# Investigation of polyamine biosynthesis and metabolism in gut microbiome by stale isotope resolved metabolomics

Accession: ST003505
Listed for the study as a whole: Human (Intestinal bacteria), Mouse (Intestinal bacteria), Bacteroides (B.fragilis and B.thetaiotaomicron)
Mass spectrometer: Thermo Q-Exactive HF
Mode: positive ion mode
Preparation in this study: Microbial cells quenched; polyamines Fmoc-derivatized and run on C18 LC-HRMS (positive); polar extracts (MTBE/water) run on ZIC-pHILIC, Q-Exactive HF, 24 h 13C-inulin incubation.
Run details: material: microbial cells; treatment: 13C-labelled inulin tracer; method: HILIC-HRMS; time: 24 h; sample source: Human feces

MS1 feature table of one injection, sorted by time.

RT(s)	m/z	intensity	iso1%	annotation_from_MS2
595	80.0501	3.6e6	-
595	102.1281	1.2e8	-
595	176.1029	4.3e7	7	Citrulline, C6H13N3O3 [M+H]+
595	159.0763	1.4e7	-
595	114.0915	8.5e6	-	C6H12NO+
595	74.0607	4.6e6	-
598	102.1281	8.8e7	-
598	178.0619	1.2e7	-
598	176.0553	4.8e6	19
598	181.0719	4.1e6	-
598	160.0514	3.3e6	-
599	134.0448	2.2e7	7	C4H8NO4+
600	137.0548	2.0e7	6
600	218.1497	5.4e6	11	C9H20N3O3+
610	360.1495	3.7e6	14
612	114.0915	5.8e6	-
615	102.1280	8.6e7	0
615	192.0323	3.8e7	7
615	195.0424	3.5e6	-
615	80.0501	3.1e6	-
621	102.1280	5.5e7	-
623	146.0269	7.4e6	-	C5H8NO2S+
627	243.0266	2.9e6	6
628	102.1280	8.6e7	-
628	74.0971	3.2e6	-
628	80.0501	3.0e6	-
628	241.0308	3.2e7	-	Cystine, C6H12N2O4S2 [M+H]+
630	114.0915	8.2e6	-
630	80.0501	3.5e6	-
633	277.1392	4.4e6	12
634	102.1281	6.3e7	-
636	102.1281	5.1e7	-
637	114.0915	5.7e6	-
638	168.0290	9.7e6	-
641	102.1281	6.8e7	-
641	114.0915	6.8e6	-
641	74.0971	3.2e6	-
649	168.0290	7.1e6	-
652	102.1281	7.9e7	-
652	114.0915	7.4e6	-
652	74.0971	3.6e6	-
652	80.0501	3.3e6	6
657	102.1281	3.8e7	-
659	102.1281	5.7e7	-
659	114.0915	5.9e6	-
665	168.0291	4.8e6	-
665	212.1392	3.3e6	10	C10H18N3O2+
668	102.1281	4.6e7	-
670	114.0915	7.0e6	-
673	102.1281	4.7e7	-
673	114.0915	5.3e6	-
674	233.9557	3.9e6	3
675	102.1281	4.5e7	-
683	102.1281	4.9e7	-
683	114.0915	5.2e6	-
687	102.1281	6.0e7	-
687	145.1334	7.3e6	15
687	147.1401	7.3e6	-
687	74.0607	3.7e6	-
689	102.1281	5.0e7	-
689	114.0915	6.8e6	-
689	74.0971	3.2e6	-
697	102.1281	4.1e7	-
699	80.0501	3.0e6	-
702	114.0915	6.6e6	-
702	102.1281	3.0e7	-
708	133.1246	3.6e6	-
710	102.1281	3.1e7	-
710	114.0915	5.9e6	-
710	370.0733	4.5e6	13
714	102.1280	4.8e7	-
716	133.1245	1.5e7	-
716	131.1179	1.3e7	0	N-acetylputrescine, C6H14N2O [M+H]+
716	277.1028	9.6e6	11	.gamma.-Glutamyl-L-glutamic Acid, C10H16N2O7 [M+H]+
718	74.0971	3.6e6	-
719	102.1280	3.4e7	-
726	102.1280	3.2e7	-
737	104.1072	1.1e7	-
738	104.1072	1.6e7	5
743	102.1281	4.1e7	0
743	74.0607	3.7e6	-
743	74.0971	3.2e6	-
743	114.0915	7.6e6	-
745	102.1281	2.9e7	-
752	102.1280	3.1e7	-
753	114.0915	5.6e6	-
760	102.1281	2.7e7	-
762	114.0915	6.0e6	-
762	102.1280	3.9e7	-
762	74.0607	3.5e6	-
762	74.0971	3.0e6	-
765	114.0915	4.6e6	-
766	102.1281	2.9e7	-
769	102.1280	3.7e7	-
773	114.0915	6.2e6	-
773	74.0607	3.3e6	-
778	74.0971	3.0e6	-
782	114.0915	5.6e6	-
782	74.0607	3.1e6	-
782	102.1280	3.0e7	-
789	102.1281	2.8e7	-
793	102.1280	3.4e7	-
793	114.0915	6.4e6	7
793	74.0607	3.8e6	-
793	74.0971	3.0e6	-
796	102.1281	3.5e7	-
796	74.0971	2.9e6	-
808	74.0607	3.4e6	-
810	254.1608	2.0e7	12
810	189.1596	4.0e6	-	Nepsilon,nepsilon,nepsilon-trimethyllysine, C9H20N2O2 [M+H]+
812	102.1280	3.7e7	-
812	74.0607	3.3e6	-
817	102.1280	3.7e7	-
817	114.0915	6.5e6	-	C6H12NO+
820	114.0915	4.7e6	-	C6H12NO+
824	102.1281	2.8e7	-
826	114.0915	5.3e6	-	C6H12NO+
829	102.1280	2.8e7	-
832	102.1280	3.2e7	-
832	74.0607	3.2e6	-
835	133.0971	9.5e6	6
835	114.0915	6.9e6	-
835	116.0707	3.4e6	5
840	102.1280	2.5e7	-
840	114.0915	5.3e6	-
844	114.0915	6.6e6	8
844	102.1280	3.7e7	-
844	74.0607	3.6e6	-
844	74.0971	3.1e6	-
853	102.1280	2.8e7	-
855	102.1281	2.7e7	-
859	102.1280	3.5e7	-
859	114.0915	5.9e6	-	C6H12NO+
861	74.0971	3.5e6	-
865	102.1281	3.7e7	-
867	74.0607	3.7e6	-
868	74.0971	3.1e6	-
872	102.1281	2.4e7	-
876	102.1280	2.6e7	-
879	132.1131	3.7e6	-
883	102.1280	2.8e7	-
883	132.1131	3.8e6	6
886	102.1280	2.7e7	-
891	84.0813	6.4e6	-
893	74.0971	3.2e6	-
895	102.1280	3.4e7	-
895	84.0813	1.8e7	-
897	74.0971	2.9e6	-
898	102.1280	3.7e7	-
898	84.0813	2.8e7	6
898	74.0607	3.9e6	-
898	74.0971	3.2e6	5
901	102.0917	4.7e6	4	C5H12NO+
903	147.1127	1.0e8	0
903	84.0813	3.3e7	6
903	130.0862	2.4e7	7
903	128.0706	1.4e7	-	C6H10NO2+
903	148.1159	6.6e6	11
903	74.0971	3.3e6	-
907	84.0813	2.3e7	0
907	102.0917	3.4e6	-	C5H12NO+
910	128.0706	9.4e6	7	C6H10NO2+
911	102.1280	3.4e7	-
911	84.0813	2.1e7	-
914	84.0813	1.5e7	-
914	74.0971	3.0e6	-
917	102.1280	3.0e7	-
917	74.0607	3.0e6	-
921	102.1280	3.2e7	-
924	84.0813	8.0e6	-
924	114.0915	7.8e6	6	C6H12NO+
924	80.0501	3.1e6	-
924	103.1313	3.0e6	3
933	127.0979	3.5e6	-
933	102.1281	2.1e7	-
934	130.0975	9.5e6	-	C5H12N3O+
936	130.0975	1.2e7	-	C5H12N3O+
936	127.0978	5.6e6	-	C5H11N4+
939	175.1188	8.4e7	7
939	127.0978	8.8e6	-	C5H11N4+
941	102.1280	3.5e7	-
941	130.0974	1.9e7	4
941	112.0871	5.2e6	-	C5H10N3+
942	114.0918	3.3e6	-
943	102.1280	2.9e7	7
943	130.0975	1.6e7	4	C5H12N3O+
943	127.0978	7.6e6	6
943	112.0871	4.3e6	7	C5H10N3+
943	70.0658	4.2e6	5
943	129.1135	3.7e6	7
943	74.0971	3.4e6	-
943	74.0607	3.3e6	-
943	73.0655	3.0e6	5
945	127.0979	6.1e6	-	C5H11N4+
949	102.1280	3.1e7	-
949	74.0971	2.9e6	-
958	102.1281	2.9e7	-
961	102.1281	2.9e7	-
961	74.0607	3.1e6	-
963	130.0975	3.8e6	-
